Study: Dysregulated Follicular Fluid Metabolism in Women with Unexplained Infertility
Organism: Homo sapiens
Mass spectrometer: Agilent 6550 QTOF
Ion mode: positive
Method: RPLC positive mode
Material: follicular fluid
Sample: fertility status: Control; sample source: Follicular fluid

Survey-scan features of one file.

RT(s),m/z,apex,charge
533,664.454,9.8e3,1
533,296.664,6.4e3,-
533,574.423,6.2e3,-
533,551.345,5.7e3,1
533,472.338,5.6e3,-
533,510.428,4.0e3,-
533,648.457,2.7e3,-
533,704.506,2.6e3,-
533,669.410,2.1e3,-
538,269.222,1.2e4,1
538,614.440,1.1e4,1
538,708.480,8.2e3,1
538,556.434,8.0e3,1
538,337.228,6.1e3,-
538,618.449,5.7e3,-
538,595.373,4.9e3,1
538,895.663,3.8e3,-
538,754.980,2.9e3,2
538,171.135,2.4e3,-
538,756.481,1.7e3,-
541,600.459,6.7e3,1
541,284.327,3.4e3,-
541,770.957,2.8e3,-
541,573.388,2.7e3,-
541,788.478,2.6e3,-
546,658.466,8.2e3,1
546,752.506,6.0e3,1
546,639.400,4.8e3,1
546,662.473,4.6e3,-
546,921.677,4.1e3,1
546,258.106,3.5e3,-
546,613.410,2.3e3,-
546,663.421,1.9e3,-
546,617.419,1.9e3,-
549,775.977,1.0e4,2
549,526.423,9.2e3,1
549,540.341,7.3e3,-
549,407.762,6.4e3,2
549,702.492,5.8e3,1
549,450.353,5.1e3,-
549,683.425,4.7e3,-
549,505.261,4.2e3,-
549,326.301,4.1e3,-
549,998.648,3.5e3,-
549,377.260,3.1e3,-
549,767.985,2.0e3,-
549,738.437,1.8e3,-
552,999.648,1.4e4,-
552,412.316,5.8e3,-
552,644.485,5.1e3,1
552,562.355,4.4e3,-
552,796.531,4.3e3,-
552,706.499,4.3e3,-
552,438.293,4.2e3,-
552,746.517,3.6e3,-
552,432.780,2.5e3,-
552,516.810,1.7e3,2
552,539.341,1.5e3,-
556,283.269,1.1e4,-
556,305.243,1.1e4,1
556,570.449,1.0e4,1
556,541.329,4.4e3,-
556,282.218,4.2e3,-
556,688.511,3.9e3,-
556,377.231,3.8e3,-
556,788.983,3.1e3,2
556,732.537,3.0e3,-
556,319.190,2.7e3,-
556,554.453,2.6e3,-
556,507.261,2.6e3,-
556,598.478,2.5e3,-
556,371.248,2.4e3,-
556,661.444,2.3e3,-
556,621.268,1.8e3,-
559,335.290,1.0e4,-
559,614.474,8.1e3,1
559,280.651,8.0e3,2
559,570.256,7.8e3,1
559,485.262,7.2e3,-
559,374.300,6.0e3,-
559,592.331,4.7e3,-
559,727.450,4.3e3,1
559,750.525,4.3e3,-
559,349.270,4.2e3,-
559,501.367,3.1e3,-
559,840.557,3.0e3,-
559,255.207,2.5e3,-
559,403.278,2.4e3,-
559,692.483,2.1e3,-
559,705.470,2.0e3,-
559,586.228,2.0e3,-
562,339.284,1.1e4,1
562,351.225,8.9e3,-
562,357.294,8.0e3,1
562,309.285,6.9e3,-
562,560.304,6.9e3,-
562,266.280,6.7e3,-
562,464.308,6.7e3,-
562,346.270,6.3e3,-
562,658.500,6.0e3,1
562,771.474,4.5e3,1
562,554.421,3.7e3,-
562,492.338,3.6e3,-
562,489.221,3.4e3,-
562,414.350,2.7e3,-
562,596.270,2.7e3,-
562,408.768,2.5e3,-
562,329.206,2.5e3,-
562,578.272,2.4e3,-
562,321.236,2.3e3,-
562,289.247,2.2e3,-
565,376.315,1.2e4,-
565,698.353,1.0e4,1
565,415.315,1.0e4,1
565,265.249,9.9e3,1
565,653.291,8.6e3,1
565,425.299,8.5e3,1
565,476.367,7.5e3,-
565,409.322,6.5e3,-
565,576.272,6.1e3,-
565,395.291,5.4e3,-
565,465.351,5.4e3,-
565,465.297,5.3e3,-
565,271.201,4.9e3,-
565,247.239,4.8e3,-
565,594.347,4.6e3,-
565,596.363,4.5e3,-
565,598.448,4.3e3,-
565,702.525,4.2e3,-
565,298.342,4.0e3,-
565,399.388,4.0e3,-
565,486.262,3.9e3,-
565,488.363,3.8e3,-
565,485.355,3.5e3,-
565,131.084,3.5e3,-
565,381.201,3.5e3,-
565,670.321,3.4e3,-
565,815.501,3.3e3,-
565,495.355,3.3e3,-
565,431.310,3.3e3,-
565,405.293,3.2e3,-
565,794.547,3.2e3,-
565,308.291,3.1e3,-
565,141.068,3.1e3,-
565,442.362,3.0e3,-
565,477.362,3.0e3,-
565,411.280,3.0e3,-
565,369.234,3.0e3,-
565,394.327,2.9e3,-
565,602.288,2.7e3,-
565,161.130,2.7e3,-
565,789.991,2.7e3,-
565,838.576,2.6e3,-
565,133.099,2.6e3,-
565,394.291,2.5e3,-
565,119.048,2.5e3,-
565,254.280,2.4e3,-
565,485.315,2.4e3,-
565,121.099,2.4e3,-
565,351.318,2.4e3,-
565,287.197,2.4e3,-
565,100.075,2.3e3,-
565,389.298,2.2e3,-
565,451.354,2.1e3,-
565,167.082,2.1e3,-
565,417.214,2.0e3,-
568,407.310,1.4e4,1
568,301.137,1.2e4,1
568,287.143,1.1e4,-
568,452.369,1.0e4,1
568,437.187,7.5e3,-
568,379.248,7.1e3,-
568,429.294,6.3e3,-
568,255.080,5.8e3,-
568,307.258,5.7e3,-
568,328.316,5.3e3,-
568,314.337,4.6e3,-
568,463.333,4.5e3,-
568,421.321,3.9e3,-
568,375.288,3.4e3,-
568,462.269,3.4e3,-
568,348.286,3.4e3,-
568,363.277,3.2e3,-
568,371.292,3.2e3,-
568,623.245,3.2e3,-
568,402.385,3.1e3,-
568,246.239,3.1e3,-
568,349.304,2.7e3,-
568,235.165,2.7e3,-
568,303.263,2.6e3,-
568,291.263,2.6e3,-
568,107.045,2.6e3,-
568,369.331,2.6e3,-
568,530.432,2.6e3,-
568,361.305,2.5e3,-
568,668.304,2.4e3,-
568,321.205,2.4e3,-
568,392.309,2.4e3,-
568,313.210,2.3e3,-
568,585.469,2.3e3,-
568,127.022,2.3e3,-
568,675.273,2.3e3,-
568,736.509,2.2e3,-
568,159.114,2.1e3,-
573,854.573,1.2e4,1
573,590.365,4.0e3,-
573,337.209,3.9e3,-
573,372.341,3.8e3,-
573,642.471,3.6e3,-
573,446.377,3.1e3,-
573,355.223,3.1e3,-
573,746.550,3.1e3,-
573,542.831,3.0e3,-
573,230.244,2.8e3,-
573,443.308,2.7e3,-
573,433.236,2.7e3,-
573,430.376,2.6e3,-
573,194.114,2.4e3,-
573,395.220,2.1e3,-
576,529.324,1.2e4,2
576,598.286,8.6e3,1
576,332.287,7.5e3,-
576,293.279,7.2e3,-
576,628.490,5.3e3,-
576,311.181,4.2e3,-
576,358.224,3.9e3,-
576,350.301,3.5e3,-
576,686.498,3.2e3,-
576,403.314,2.7e3,-
576,463.282,2.6e3,-
576,780.531,2.1e3,-
578,400.372,1.2e4,1
578,466.324,7.9e3,1
578,275.273,6.4e3,-
578,598.378,6.3e3,-
578,564.375,6.0e3,-
578,608.314,5.9e3,-
578,535.348,5.8e3,2
578,791.000,5.3e3,2
578,351.284,4.3e3,-
578,433.324,3.5e3,-
578,329.170,3.4e3,-
578,325.213,2.8e3,-
578,371.221,2.6e3,-
578,613.254,2.3e3,-
582,334.305,1.2e4,-
582,805.015,9.4e3,2
582,454.382,8.1e3,-
582,273.108,4.6e3,-
582,357.274,4.1e3,-
582,461.313,4.1e3,-
582,890.652,4.0e3,-
582,460.809,3.9e3,-
582,310.679,3.5e3,-
582,572.317,3.1e3,-
582,808.024,2.7e3,2
582,355.362,2.5e3,-
585,604.303,1.0e4,1
585,898.598,8.7e3,1
585,423.336,8.3e3,-
585,512.417,7.9e3,-
585,342.368,6.4e3,-
585,487.333,6.0e3,-
585,942.623,5.7e3,1
585,312.357,4.9e3,-
585,175.145,4.8e3,-
585,470.397,4.4e3,-
585,365.335,4.2e3,-
585,672.516,4.0e3,-
585,201.049,4.0e3,-
585,513.352,3.8e3,-
585,402.343,3.7e3,-
585,257.114,3.4e3,-
585,375.318,3.0e3,-
585,404.359,3.0e3,-
585,614.259,2.9e3,-
585,324.212,2.7e3,-
585,702.486,2.7e3,-
585,446.412,2.6e3,-
585,380.345,2.2e3,-
588,228.192,1.5e4,1
588,325.306,1.1e4,1
588,358.302,7.5e3,-
588,532.365,7.4e3,-
588,324.321,6.0e3,-
588,377.332,4.9e3,-
588,533.372,4.6e3,-
588,486.443,4.5e3,-
588,193.155,4.4e3,-
588,429.328,4.3e3,-
588,600.394,4.2e3,-
588,409.370,4.2e3,-
588,467.370,3.8e3,-
588,460.428,3.5e3,-
588,429.434,3.3e3,-
588,716.542,3.2e3,-
588,986.648,3.2e3,-
588,244.187,3.0e3,-
588,462.292,2.8e3,-
588,301.285,2.8e3,-
588,446.250,2.7e3,-
588,472.428,2.7e3,-
588,462.358,2.5e3,-
592,463.369,1.1e4,-
592,423.376,8.1e3,-
592,279.155,7.2e3,-
592,489.349,6.4e3,1
592,947.593,5.9e3,1
592,493.383,4.1e3,-
592,445.323,4.0e3,-
592,393.291,3.7e3,-
592,946.594,3.5e3,-
592,861.984,3.5e3,-
592,457.347,3.3e3,-
592,418.244,3.1e3,-
592,850.483,2.4e3,-
592,439.308,2.3e3,-
592,397.235,2.3e3,-
594,531.267,1.4e4,1
594,491.365,1.0e4,1
594,972.611,8.5e3,1
594,121.026,7.4e3,-
594,951.519,5.9e3,1
594,413.333,5.2e3,-
594,576.392,5.2e3,1
594,113.131,4.8e3,-
594,599.803,4.5e3,-
594,666.424,3.6e3,-
594,917.949,3.5e3,2
594,670.505,2.4e3,-
598,697.335,1.4e4,-
598,695.343,1.2e4,-
598,525.173,1.2e4,-
598,988.962,9.1e3,2
598,469.384,8.6e3,-
598,326.373,6.3e3,-
598,986.485,6.2e3,2
598,722.385,3.0e3,-
600,675.252,1.2e4,1
600,972.469,1.1e4,2
600,656.801,9.4e3,2
600,717.324,7.3e3,1
600,535.447,6.8e3,-
600,977.426,5.0e3,2
600,779.288,3.7e3,-
600,557.373,2.3e3,-
603,282.275,1.5e4,-
603,268.260,1.3e4,-
603,561.404,1.2e4,-
603,240.229,1.1e4,-
603,296.290,1.1e4,-
603,226.213,8.3e3,-
603,469.322,7.8e3,-
603,752.395,7.1e3,1
603,717.236,5.0e3,-
603,716.337,4.9e3,-
603,643.284,4.6e3,-
603,680.341,4.1e3,-
603,422.288,3.6e3,-
603,515.321,3.5e3,-
607,254.244,1.2e4,-
607,763.387,9.6e3,1
607,296.326,8.1e3,-
607,212.198,7.0e3,-
607,471.338,6.5e3,-
607,368.346,6.2e3,-
607,694.354,6.0e3,-
607,198.182,5.4e3,-
607,515.363,5.1e3,-
607,184.167,4.3e3,-
607,191.176,3.2e3,-
609,539.248,1.2e4,-
609,501.386,1.1e4,-
609,473.311,9.6e3,-
609,541.379,9.4e3,1
609,473.353,7.8e3,-
609,574.378,7.5e3,-
609,559.388,5.5e3,-
609,397.344,5.3e3,-
609,459.339,4.7e3,-
613,421.360,1.4e4,1
613,407.380,1.4e4,-
613,477.387,1.4e4,1
613,393.329,1.3e4,-
613,584.304,1.3e4,-
613,554.432,1.3e4,-
613,369.378,1.2e4,-
613,517.380,1.2e4,-
613,431.345,9.7e3,-
613,626.489,8.2e3,-
613,387.320,8.2e3,-
613,537.407,7.4e3,-
613,482.410,7.3e3,-
613,474.441,7.3e3,-
613,488.455,6.8e3,-
613,352.352,6.4e3,-
613,499.359,6.2e3,-
613,750.552,5.7e3,-
613,454.405,5.5e3,-
613,389.371,5.5e3,-
